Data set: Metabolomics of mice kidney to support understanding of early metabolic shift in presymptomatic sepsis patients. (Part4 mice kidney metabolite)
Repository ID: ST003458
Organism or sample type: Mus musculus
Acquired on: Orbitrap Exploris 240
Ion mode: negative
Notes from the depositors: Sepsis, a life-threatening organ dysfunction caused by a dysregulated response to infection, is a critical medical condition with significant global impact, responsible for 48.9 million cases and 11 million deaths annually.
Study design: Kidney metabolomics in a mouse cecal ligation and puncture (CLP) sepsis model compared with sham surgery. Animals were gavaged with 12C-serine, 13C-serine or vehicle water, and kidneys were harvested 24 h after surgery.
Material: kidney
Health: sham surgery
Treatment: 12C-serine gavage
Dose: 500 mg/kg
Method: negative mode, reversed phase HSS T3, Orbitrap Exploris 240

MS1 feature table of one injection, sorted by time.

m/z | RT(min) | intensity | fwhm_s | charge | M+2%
428.044 | 6.45 | 8.4e4 | 3 | - | -
318.979 | 6.45 | 8.1e4 | 3 | - | -
527.320 | 6.45 | 7.4e4 | 3 | - | -
346.198 | 6.45 | 6.1e4 | 4 | - | -
113.061 | 6.45 | 6.1e4 | 3 | - | -
779.433 | 6.45 | 5.7e4 | 3 | - | -
313.953 | 6.45 | 4.9e4 | 3 | - | -
724.329 | 6.45 | 4.9e4 | 3 | - | -
158.082 | 6.46 | 2.6e5 | 3 | - | -
356.984 | 6.46 | 2.5e5 | 3 | - | -
321.007 | 6.46 | 1.7e5 | 3 | - | -
270.093 | 6.46 | 1.6e5 | 3 | - | -
358.981 | 6.46 | 1.5e5 | 3 | - | -
278.124 | 6.46 | 1.1e5 | 3 | - | -
172.098 | 6.46 | 6.6e4 | 3 | - | -
346.112 | 6.46 | 6.4e4 | 3 | - | -
534.294 | 6.47 | 2.1e5 | 3 | - | -
332.125 | 6.47 | 1.6e5 | 3 | - | -
389.223 | 6.47 | 1.3e5 | 3 | - | -
314.209 | 6.47 | 1.0e5 | 3 | - | -
390.134 | 6.47 | 1.0e5 | 3 | - | -
167.035 | 6.47 | 9.0e4 | 3 | - | -
330.203 | 6.47 | 5.7e4 | 3 | - | -
731.888 | 6.47 | 5.4e4 | 3 | - | -
745.885 | 6.47 | 5.1e4 | 3 | - | -
378.065 | 6.48 | 2.6e5 | 3 | - | -
508.255 | 6.48 | 2.0e5 | 3 | - | -
357.214 | 6.48 | 1.2e5 | 3 | - | -
518.284 | 6.48 | 1.1e5 | 3 | - | -
535.274 | 6.48 | 1.0e5 | 3 | - | -
417.229 | 6.48 | 8.6e4 | 3 | - | -
476.169 | 6.48 | 6.9e4 | 2 | - | -
429.199 | 6.48 | 6.0e4 | 3 | - | -
472.278 | 6.48 | 5.9e4 | 3 | - | -
658.305 | 6.48 | 5.4e4 | 3 | - | -
332.165 | 6.49 | 2.3e5 | 3 | - | -
898.501 | 6.49 | 2.2e5 | 3 | 1 | -
428.251 | 6.49 | 6.5e4 | 3 | - | -
446.158 | 6.49 | 6.2e4 | 5 | - | -
375.170 | 6.49 | 5.2e4 | 4 | - | -
